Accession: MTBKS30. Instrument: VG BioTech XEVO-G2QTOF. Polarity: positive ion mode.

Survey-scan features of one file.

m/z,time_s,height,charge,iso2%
520.276,369,6.7e2,-,-
767.387,369,5.5e2,-,-
548.311,369,5.1e2,-,-
147.117,369,3.1e2,-,-
708.365,369,3.0e2,-,-
749.355,369,2.1e2,-,-
121.102,369,1.8e2,-,-
229.192,369,1.8e2,-,-
237.184,370,5.4e2,1,-
221.190,370,3.5e2,-,-
483.230,370,3.1e2,-,-
503.256,370,2.9e2,-,-
608.281,370,2.7e2,-,-
597.243,370,2.6e2,-,-
161.132,370,2.4e2,-,-
110.021,370,2.3e2,-,-
256.201,370,1.6e2,-,-
147.931,370,1.6e2,-,-
253.192,370,1.4e2,-,-
224.167,370,1.4e2,-,-
469.254,370,8.5e2,1,-
459.312,370,6.1e2,-,-
625.258,370,4.6e2,-,-
525.213,370,3.1e2,-,-
135.115,370,2.7e2,-,-
215.182,370,2.6e2,-,-
173.131,370,2.3e2,-,-
452.235,370,2.2e2,-,-
231.056,370,2.0e2,-,-
327.201,370,1.8e2,-,-
583.211,370,1.7e2,-,-
568.222,371,6.5e2,-,-
319.229,371,2.6e2,-,-
107.084,371,2.2e2,-,-
569.224,372,5.9e2,-,-
533.220,372,5.2e2,-,-
159.117,372,3.9e2,-,-
231.045,372,3.9e2,-,-
215.177,372,2.8e2,-,-
517.268,372,2.0e2,-,-
537.303,372,1.9e2,-,-
549.274,373,7.0e2,-,-
127.039,373,4.6e2,-,-
485.269,373,2.8e2,-,-
302.223,373,2.7e2,-,-
187.060,373,2.4e2,-,-
419.261,373,1.4e2,-,-
379.330,373,1.4e2,-,-
499.228,373,1.3e2,-,-
537.263,373,1.3e2,-,-
470.270,373,1.3e2,-,-
437.263,375,6.1e2,-,-
467.242,375,6.1e2,-,-
472.282,375,5.4e2,-,-
487.271,375,4.4e2,1,-
533.227,375,3.8e2,-,-
515.213,375,2.8e2,-,-
457.300,375,2.4e2,-,-
207.136,375,1.5e2,-,-
283.203,375,1.3e2,-,-
123.080,376,7.7e2,-,-
552.235,376,6.7e2,-,-
449.229,376,5.1e2,1,-
367.156,376,4.9e2,-,-
425.154,376,3.5e2,-,-
569.251,376,2.9e2,-,-
440.287,376,2.2e2,-,-
439.264,376,2.2e2,-,-
393.231,376,1.9e2,-,-
441.314,376,1.7e2,-,-
425.166,376,6.7e2,-,-
504.301,376,2.6e2,-,-
1055.519,376,2.3e2,-,-
461.216,376,2.1e2,-,-
107.087,376,1.9e2,-,-
554.254,376,1.7e2,-,-
139.111,376,1.4e2,-,-
609.267,377,5.9e2,1,-
535.293,377,5.6e2,-,-
411.329,377,5.5e2,-,-
489.273,377,4.6e2,-,-
243.211,377,4.5e2,-,-
747.365,377,3.0e2,-,-
213.164,377,2.8e2,-,-
431.220,377,2.2e2,-,-
747.339,377,1.8e2,-,-
149.131,377,1.4e2,-,-
547.205,378,8.1e2,-,-
411.322,378,6.0e2,-,-
271.240,378,4.9e2,-,-
133.100,378,3.6e2,-,-
505.193,378,3.4e2,-,-
363.128,378,2.8e2,-,-
671.358,378,2.7e2,-,-
347.260,378,2.6e2,-,-
565.213,378,2.5e2,-,-
659.373,378,2.2e2,-,-
271.210,378,2.1e2,-,-
173.136,378,1.8e2,-,-
287.208,378,1.9e2,-,-
565.239,378,1.8e2,-,-
677.228,378,1.5e2,-,-
585.251,378,1.4e2,-,-
550.282,378,1.3e2,-,-
231.048,379,2.9e2,-,-
588.347,379,2.6e2,-,-
550.225,379,2.0e2,-,-
608.299,379,1.5e2,-,-
626.255,379,1.4e2,-,-
455.271,379,5.4e2,-,-
489.283,379,3.6e2,-,-
451.252,379,2.9e2,-,-
602.316,379,2.7e2,-,-
548.207,379,2.4e2,-,-
527.232,379,2.3e2,-,-
733.374,379,2.2e2,-,-
600.298,379,1.7e2,-,-
189.166,379,1.6e2,-,-
169.122,379,1.3e2,-,-
143.039,379,1.3e2,-,-
441.307,379,4.7e2,-,-
549.263,379,3.5e2,-,-
550.213,379,2.7e2,-,-
110.019,379,2.7e2,-,-
531.260,379,2.1e2,-,-
536.299,379,2.0e2,-,-
161.131,379,1.6e2,-,-
145.052,379,1.5e2,-,-
442.297,379,1.5e2,-,-
393.315,379,5.5e2,-,-
535.250,379,5.2e2,-,-
425.267,379,4.6e2,-,-
241.215,379,4.0e2,-,-
439.280,379,4.0e2,-,-
327.231,379,3.0e2,-,-
642.262,379,1.8e2,-,-
409.311,380,3.4e2,-,-
201.162,380,3.1e2,-,-
425.275,380,2.7e2,-,-
531.212,380,2.4e2,-,-
191.140,380,2.4e2,-,-
459.305,380,1.3e2,-,-
506.194,380,1.3e2,-,-
393.231,380,6.7e2,-,-
751.412,380,3.3e2,-,-
571.371,380,3.2e2,-,-
751.429,380,2.9e2,-,-
184.985,380,2.4e2,-,-
303.230,380,2.1e2,-,-
547.257,380,2.1e2,-,-
173.132,380,1.5e2,-,-
243.207,380,1.4e2,-,-
169.976,380,1.4e2,-,-
549.276,381,5.0e2,1,-
467.241,381,3.0e2,-,-
472.290,381,2.4e2,-,-
1016.540,381,2.4e2,-,-
454.255,381,2.4e2,-,-
151.077,381,2.2e2,-,-
625.259,381,2.1e2,-,-
186.957,381,1.6e2,-,-
130.004,381,1.3e2,-,-
472.276,381,8.3e2,-,-
527.244,381,6.7e2,1,-
426.304,381,6.0e2,-,-
155.084,381,3.4e2,-,-
691.380,381,2.3e2,-,-
158.957,381,1.9e2,-,-
248.238,381,1.7e2,-,-
255.217,381,1.5e2,-,-
553.306,381,1.4e2,-,-
452.245,383,6.4e2,-,-
487.271,383,2.5e2,-,-
268.174,383,1.6e2,-,-
613.300,384,6.3e2,-,-
153.126,384,3.2e2,-,-
533.224,384,2.0e2,-,-
135.114,384,1.5e2,-,-
415.232,385,8.1e2,-,-
283.169,385,6.0e2,-,-
327.196,385,3.7e2,-,-
112.016,385,3.2e2,-,-
185.080,385,2.2e2,-,-
571.336,385,1.9e2,-,-
219.174,386,2.3e2,-,-
281.153,386,2.0e2,-,-
503.258,386,1.6e2,-,-
229.197,386,1.6e2,-,-
526.220,386,1.5e2,-,-
270.231,386,4.2e2,-,-
517.282,386,3.5e2,-,-
1074.514,386,3.1e2,-,-
187.060,386,2.9e2,-,-
423.280,386,2.5e2,-,-
583.218,386,1.9e2,-,-
130.011,386,1.8e2,-,-
590.279,386,1.6e2,-,-
518.275,386,1.4e2,-,-
535.291,387,7.6e2,-,-
205.071,387,3.6e2,-,-
